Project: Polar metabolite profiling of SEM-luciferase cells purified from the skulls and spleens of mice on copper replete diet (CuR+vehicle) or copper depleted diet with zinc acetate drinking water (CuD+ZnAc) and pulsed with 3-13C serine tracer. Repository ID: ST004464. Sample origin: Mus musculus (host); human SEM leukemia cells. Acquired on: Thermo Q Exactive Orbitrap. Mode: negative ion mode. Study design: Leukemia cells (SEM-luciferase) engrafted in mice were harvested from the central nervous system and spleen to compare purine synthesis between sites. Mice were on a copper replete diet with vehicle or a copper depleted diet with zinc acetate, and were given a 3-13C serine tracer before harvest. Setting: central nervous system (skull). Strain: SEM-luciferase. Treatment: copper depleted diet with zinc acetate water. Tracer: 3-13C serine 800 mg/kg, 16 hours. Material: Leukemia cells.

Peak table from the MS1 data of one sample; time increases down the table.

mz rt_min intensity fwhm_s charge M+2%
261.110 9.87 1.8e5 7 - -
307.008 9.89 5.0e5 12 - -
124.023 9.89 2.2e5 15 - -
279.073 9.89 2.2e5 29 - -
392.051 9.89 1.8e5 29 - -
391.089 9.89 1.5e5 8 - -
288.997 9.91 1.1e6 17 - -
521.060 9.91 5.1e5 20 - -
98.974 9.91 4.7e5 17 - -
357.949 9.91 4.1e5 20 - -
310.979 9.91 3.4e5 21 - -
420.023 9.91 3.1e5 9 - -
280.036 9.91 2.3e5 8 - -
408.956 9.91 2.2e5 9 - -
216.929 9.93 2.0e6 17 - -
492.943 9.93 1.6e6 15 - -
322.045 9.93 1.4e6 13 - -
333.060 9.93 1.4e6 15 1 -
314.906 9.93 8.2e5 16 - -
198.918 9.93 5.9e5 17 - -
292.924 9.93 5.7e5 13 - -
293.052 9.93 3.9e5 38 - -
158.926 9.93 3.5e5 13 - -
378.037 9.93 2.6e5 19 - -
362.994 9.93 2.4e5 96 - -
128.010 9.93 2.1e5 10 - -
410.103 9.93 2.1e5 6 - -
455.926 9.93 1.5e5 8 - -
175.033 9.95 8.0e5 15 - -
270.987 9.95 4.9e5 21 - -
154.004 9.95 4.3e5 13 - -
259.023 9.95 4.1e5 14 - -
294.984 9.95 3.8e5 34 - -
463.074 9.95 3.6e5 16 - -
394.993 9.95 2.4e5 13 - -
101.061 9.95 2.1e5 41 - -
121.041 9.95 2.0e5 9 - -
180.952 9.95 1.8e5 17 - -
393.013 9.97 1.7e6 14 1 -
337.042 9.97 7.2e5 24 - -
374.043 9.97 5.2e5 19 - -
407.084 9.97 4.8e5 41 - -
153.990 9.97 4.4e5 24 - -
132.947 9.97 4.1e5 21 - -
136.950 9.97 3.6e5 35 - -
229.036 9.97 3.2e5 54 - -
96.967 9.97 3.2e5 20 - -
511.075 9.97 2.3e5 34 - -
135.045 9.97 2.2e5 9 - -
112.004 9.97 2.2e5 30 - -
367.042 9.97 2.0e5 21 - -
481.065 9.97 1.9e5 21 - -
269.132 9.97 1.9e5 80 - -
303.975 9.97 1.9e5 7 - -
395.029 9.99 1.7e6 13 1 -
376.022 9.99 9.8e5 10 - -
177.004 9.99 9.1e5 15 - -
394.032 9.99 4.7e5 12 - -
198.005 9.99 4.5e5 19 - -
392.017 9.99 4.4e5 12 - -
183.013 9.99 4.2e5 36 - -
360.027 9.99 3.0e5 15 - -
493.946 9.99 2.3e5 16 - -
366.971 9.99 2.2e5 31 - -
499.201 9.99 2.2e5 17 - -
93.035 9.99 1.8e5 13 - -
361.023 10.01 1.2e6 13 1 -
118.952 10.01 8.3e5 28 - -
181.015 10.01 5.7e5 101 - -
133.009 10.01 3.2e5 10 - -
412.883 10.01 3.0e5 20 - -
299.016 10.01 1.9e5 13 - -
289.038 10.01 1.9e5 7 - -
463.056 10.01 1.6e5 12 - -
136.962 10.03 3.5e5 24 - -
318.016 10.03 2.6e5 6 - -
297.244 10.03 2.0e5 19 - -
196.062 10.03 1.9e5 8 - -
349.023 10.05 2.7e6 22 1 -
351.039 10.05 1.6e6 14 - -
348.027 10.05 9.7e5 13 - -
332.032 10.05 9.0e5 13 - -
319.012 10.05 7.2e5 12 - -
161.046 10.05 7.1e5 23 - -
373.023 10.05 5.7e5 20 - -
119.017 10.05 4.9e5 12 - -
273.002 10.05 4.7e5 26 - -
305.033 10.05 3.6e5 15 - -
171.103 10.05 2.2e5 120 - -
254.914 10.05 2.1e5 23 - -
214.000 10.05 1.9e5 24 - -
177.020 10.05 1.7e5 8 - -
174.947 10.07 7.2e5 27 - -
85.004 10.07 6.0e5 14 - -
349.042 10.07 4.0e5 21 - -
221.061 10.07 3.4e5 14 - -
112.041 10.07 2.8e5 19 - -
277.145 10.07 2.1e5 41 - -
160.026 10.07 1.6e5 16 - -
303.037 10.09 2.0e6 21 - -
275.022 10.09 1.4e6 9 - -
137.028 10.09 4.2e5 13 - -
198.004 10.09 3.6e5 5 - -
244.060 10.09 2.5e5 5 - -
425.095 10.09 2.2e5 12 - -
113.036 10.09 1.7e5 8 - -
341.110 10.09 1.7e5 16 - -
118.051 10.09 1.6e5 9 - -
201.021 10.09 1.5e5 7 - -
317.033 10.11 1.8e6 14 1 13
174.013 10.11 1.1e6 23 - -
307.031 10.11 1.1e6 12 - -
366.041 10.11 9.0e5 23 - -
309.047 10.11 8.2e5 14 - -
315.017 10.11 5.7e5 14 - -
153.991 10.11 4.8e5 21 - -
274.026 10.11 3.8e5 7 - -
301.021 10.11 3.5e5 15 - -
241.036 10.11 2.3e5 5 - -
189.005 10.11 2.1e5 20 - -
273.026 10.11 2.1e5 27 - -
465.070 10.11 1.7e5 14 - -
248.979 10.11 1.3e5 7 - -
362.043 10.11 1.3e5 12 - -
335.017 10.13 3.1e5 58 - -
243.063 10.13 2.5e5 16 - -
154.948 10.13 2.1e5 17 - -
175.062 10.13 2.1e5 23 - -
257.031 10.15 5.7e5 14 - -
316.037 10.15 4.7e5 10 - -
391.090 10.15 2.9e5 15 - -
372.027 10.15 1.7e5 8 - -
629.139 10.15 1.7e5 10 - -
380.053 10.15 1.4e5 8 - -
427.967 10.15 1.4e5 7 - -
113.025 10.16 1.2e6 99 - -
461.058 10.16 5.9e5 15 1 -
259.046 10.16 5.7e5 21 - -
467.036 10.16 3.3e5 9 - -
379.069 10.16 2.5e5 17 - -
174.963 10.16 2.1e5 30 - -
381.105 10.16 1.9e5 10 - -
121.041 10.16 1.5e5 15 - -
299.881 10.16 1.4e5 5 - -
197.978 10.18 1.2e6 45 - -
265.057 10.18 8.6e5 20 - -
198.005 10.18 4.0e5 17 - -
263.005 10.18 2.1e5 10 - -
129.056 10.18 2.0e5 12 - -
369.058 10.18 1.8e5 8 - -
281.052 10.18 1.8e5 20 - -
345.987 10.18 1.8e5 10 - -
381.069 10.18 1.6e5 14 - -
568.984 10.20 7.0e5 20 - -
175.019 10.20 6.6e5 9 - -
213.041 10.20 3.5e5 22 - -
172.002 10.20 2.6e5 19 - -
250.973 10.20 2.1e5 15 - -
485.186 10.20 1.9e5 8 - -
244.060 10.20 1.6e5 10 - -
393.038 10.20 1.2e5 7 - -
153.991 10.22 4.8e5 29 - -
263.041 10.22 3.7e5 61 - -
347.027 10.22 3.1e5 13 - -
493.065 10.22 2.7e5 37 - -
381.032 10.22 2.6e5 35 - -
168.991 10.24 7.0e5 13 - -
380.065 10.24 6.3e5 15 - -
396.972 10.24 5.5e5 34 - -
502.952 10.24 2.6e5 10 - -
467.087 10.24 1.8e5 7 - -
74.994 10.24 1.4e5 7 - -
389.018 10.26 8.1e5 14 - -
477.071 10.26 6.7e5 9 - -
175.034 10.26 6.4e5 24 - -
195.030 10.26 2.7e5 35 - -
388.022 10.26 2.2e5 9 - -
171.988 10.26 1.7e5 21 - -
125.036 10.26 1.6e5 7 - -
393.013 10.28 1.6e6 16 1 -
88.988 10.28 1.4e6 95 - -
197.998 10.28 9.8e5 20 - -
249.062 10.28 5.4e5 16 - -
332.063 10.28 2.8e5 9 - -
451.074 10.28 2.3e5 17 - -
164.057 10.28 1.9e5 5 - -
215.020 10.28 1.9e5 19 - -
231.051 10.28 1.7e5 20 - -
81.046 10.28 1.6e5 27 - -
405.013 10.28 1.6e5 7 - -
279.036 10.28 1.6e5 12 - -
476.074 10.28 1.4e5 10 - -
348.956 10.30 2.6e5 13 - -
409.033 10.30 2.0e5 10 - -
194.046 10.30 1.7e5 8 - -
107.996 10.30 1.6e5 15 - -
148.994 10.30 1.6e5 7 - -
365.085 10.32 4.0e5 27 - -
135.045 10.32 2.9e5 28 - -
224.057 10.32 2.6e5 48 - -
182.994 10.32 1.6e5 8 - -
537.055 10.32 1.5e5 9 - -
139.023 10.32 1.4e5 9 - -
82.996 10.32 1.2e5 9 - -
135.024 10.34 1.1e6 6 - -
326.974 10.34 8.5e5 12 - -
310.989 10.34 3.2e5 33 - -
326.964 10.34 2.7e5 12 - -
200.998 10.34 2.2e5 28 - -
111.995 10.34 2.1e5 20 - -
480.983 10.34 1.9e5 10 - -
127.040 10.34 1.5e5 15 - -
104.036 10.34 1.2e5 9 - -
304.983 10.36 4.2e5 26 - -
154.994 10.36 2.0e5 37 - -
159.067 10.36 1.9e5 70 - -
241.218 10.36 1.9e5 41 - -
154.004 10.38 4.5e5 13 - -
519.191 10.38 2.8e5 21 - -
172.986 10.38 2.5e5 16 - -
278.057 10.38 2.3e5 13 - -
328.938 10.38 2.0e5 13 - -
161.027 10.38 1.9e5 23 - -
233.011 10.38 1.8e5 7 - -
154.981 10.38 1.7e5 10 - -
177.020 10.38 1.6e5 15 - -
99.009 10.40 2.6e6 7 - -
351.039 10.40 2.1e6 21 - -
157.012 10.40 2.0e6 15 - -
88.988 10.40 2.0e6 9 - -
415.038 10.40 1.7e6 15 1 -
217.036 10.40 1.7e6 16 - -
307.048 10.40 1.1e6 14 - -
602.989 10.40 8.4e5 31 1 -
279.053 10.40 7.6e5 17 - -
228.985 10.40 5.5e5 16 - -
483.045 10.40 4.2e5 22 - -
311.063 10.40 3.8e5 23 - -
306.052 10.40 3.4e5 19 - -
244.971 10.40 2.6e5 7 - -
105.758 10.40 2.6e5 16 - -
164.036 10.40 2.2e5 39 - -
152.986 10.40 2.1e5 7 - -
113.036 10.40 1.9e5 59 - -
228.997 10.42 3.0e6 19 1 -
117.020 10.42 2.3e6 79 - -
533.207 10.42 2.6e5 27 - -
87.020 10.42 2.5e5 13 - -
547.223 10.42 2.4e5 15 - -
556.980 10.42 2.2e5 15 - -
156.013 10.42 2.2e5 113 - -
211.025 10.42 1.6e5 22 - -
141.031 10.42 1.4e5 31 - -
331.032 10.42 1.3e5 19 - -
456.994 10.44 7.8e5 17 - -
350.042 10.44 5.9e5 16 - -
135.041 10.44 2.9e5 21 - -
381.105 10.44 2.8e5 13 - -
100.004 10.44 2.5e5 21 - -
222.041 10.44 2.0e5 17 - -
136.004 10.44 1.9e5 27 - -
135.020 10.44 1.7e5 20 - -
124.003 10.44 1.5e5 15 - -
154.051 10.44 1.3e5 13 - -
135.009 10.44 1.2e5 8 - -
566.054 10.45 1.3e6 15 - -
135.034 10.45 9.0e5 16 - -
459.002 10.45 4.7e5 16 - -
89.006 10.45 4.0e5 12 - -
452.994 10.45 3.1e5 10 - -
291.036 10.45 2.1e5 45 - -
171.140 10.45 2.0e5 49 - -
201.982 10.45 1.7e5 21 - -
168.031 10.45 1.6e5 13 - -
171.067 10.45 1.5e5 22 - -
195.051 10.47 5.2e5 24 - -
189.052 10.47 2.5e5 13 - -
261.026 10.47 2.5e5 19 - -
127.999 10.47 1.9e5 12 - -
282.021 10.49 1.6e6 14 2 -
124.041 10.49 2.2e5 71 - -
129.056 10.51 2.8e5 40 - -
134.989 10.51 2.7e5 12 - -
130.015 10.51 2.3e5 42 - -
101.036 10.51 2.3e5 86 - -
521.060 10.51 1.8e5 35 - -
493.065 10.51 1.4e5 6 - -
567.054 10.53 5.2e5 12 - -
357.971 10.53 2.6e5 26 - -
128.010 10.53 2.0e5 24 - -
197.979 10.55 1.3e6 46 - -
197.996 10.55 1.1e6 44 - -
243.015 10.55 8.5e5 13 - -
378.037 10.55 8.2e5 34 - -
367.488 10.55 4.5e5 15 2 -
175.017 10.55 4.4e5 8 - -
626.940 10.55 2.7e5 14 - -
587.032 10.55 2.5e5 13 - -
182.976 10.55 2.2e5 27 - -
261.949 10.57 1.9e6 20 1 12
368.009 10.57 1.1e6 14 - -
135.051 10.57 3.5e5 26 - -
197.971 10.57 2.6e5 14 - -
321.028 10.57 2.6e5 8 - -
313.165 10.57 2.3e5 55 - -
757.967 10.57 2.2e5 17 - -
264.479 10.59 5.3e5 20 - -
528.460 10.59 4.4e5 12 - -
565.935 10.59 2.3e5 10 - -
129.022 10.59 1.7e5 13 - -
180.522 10.59 1.6e5 9 - -
362.052 10.61 2.2e6 14 1 -
112.988 10.61 1.5e6 29 - -
392.905 10.61 1.3e6 16 1 17
284.979 10.61 1.2e6 14 2 -
175.035 10.61 7.2e5 6 - -
229.036 10.61 2.9e5 8 - -
312.465 10.61 2.6e5 13 - -
547.968 10.61 2.5e5 15 - -
399.043 10.61 2.4e5 33 - -
293.486 10.61 2.0e5 13 - -
107.996 10.61 1.8e5 41 - -
142.051 10.61 1.7e5 9 - -
200.998 10.61 1.6e5 23 - -
726.955 10.61 1.2e5 9 - -
134.048 10.63 2.5e6 33 - -
264.474 10.63 1.6e6 15 2 -
309.047 10.63 1.3e6 14 - -
735.984 10.63 1.0e6 15 1 -
570.966 10.63 9.6e5 10 1 20
625.938 10.63 8.9e5 14 - -
516.974 10.63 3.1e5 9 2 -
465.478 10.63 2.7e5 6 - -
254.972 10.63 2.2e5 78 - -
260.993 10.63 2.1e5 66 - -
101.061 10.63 1.9e5 87 - -
395.029 10.63 1.8e5 10 - -
236.106 10.63 1.6e5 55 - -
155.035 10.63 1.3e5 9 - -
139.990 10.63 1.2e5 9 - -
586.013 10.63 1.2e5 7 - -
99.009 10.65 2.3e6 34 - -
390.038 10.65 1.1e6 23 - -
549.941 10.65 7.8e5 15 1 -
323.029 10.65 5.8e5 13 - -
281.464 10.65 5.2e5 17 2 -
347.061 10.65 4.5e5 19 - -
428.029 10.65 2.5e5 9 - -
703.994 10.65 2.4e5 10 - -
627.938 10.65 2.4e5 12 - -
366.971 10.65 2.3e5 86 - -
424.978 10.65 2.0e5 13 - -
319.049 10.65 1.9e5 22 - -
232.925 10.65 1.6e5 7 - -
536.070 10.65 1.5e5 9 - -
215.057 10.65 1.3e5 10 - -
545.969 10.67 1.2e6 15 1 -
241.012 10.67 1.1e6 13 - -
424.043 10.67 5.4e5 19 - -
267.036 10.67 5.0e5 28 - -
587.981 10.67 4.6e5 12 1 -
573.965 10.67 3.9e5 15 1 -
371.539 10.67 2.7e5 9 - -
580.027 10.67 2.6e5 10 - -
282.463 10.67 2.3e5 15 - -
286.479 10.67 2.3e5 19 - -
102.056 10.67 2.0e5 13 - -
199.025 10.67 1.4e5 15 - -
175.036 10.69 1.4e6 8 - -
362.042 10.69 1.2e6 22 - -
372.004 10.69 8.5e5 14 - -
80.012 10.69 3.3e5 28 - -
563.936 10.69 3.2e5 17 - -
442.976 10.69 3.1e5 17 - -
243.063 10.69 2.2e5 45 - -
407.064 10.69 1.7e5 41 - -
121.041 10.69 1.5e5 13 - -
341.197 10.69 1.3e5 9 - -
132.031 10.71 1.8e6 14 - -
261.967 10.71 7.5e5 16 - -
427.027 10.71 6.2e5 15 - -
353.053 10.71 4.3e5 15 - -
424.965 10.71 2.3e5 15 - -
189.022 10.71 2.1e5 15 - -
586.994 10.71 1.5e5 21 - -
194.047 10.71 1.4e5 14 - -
167.005 10.71 1.3e5 26 - -
136.950 10.71 1.3e5 7 - -
166.023 10.71 1.2e5 9 - -
346.057 10.73 2.1e6 22 - -
175.062 10.73 2.6e5 43 - -
447.992 10.73 2.2e5 20 - -
170.119 10.73 1.2e5 6 - -
396.972 10.75 5.3e5 29 - -
353.010 10.75 4.7e5 16 - -
211.002 10.75 2.5e5 13 - -
466.003 10.75 1.9e5 20 - -
129.092 10.75 1.6e5 9 - -
382.966 10.75 1.5e5 7 - -
461.059 10.76 7.4e5 16 1 -
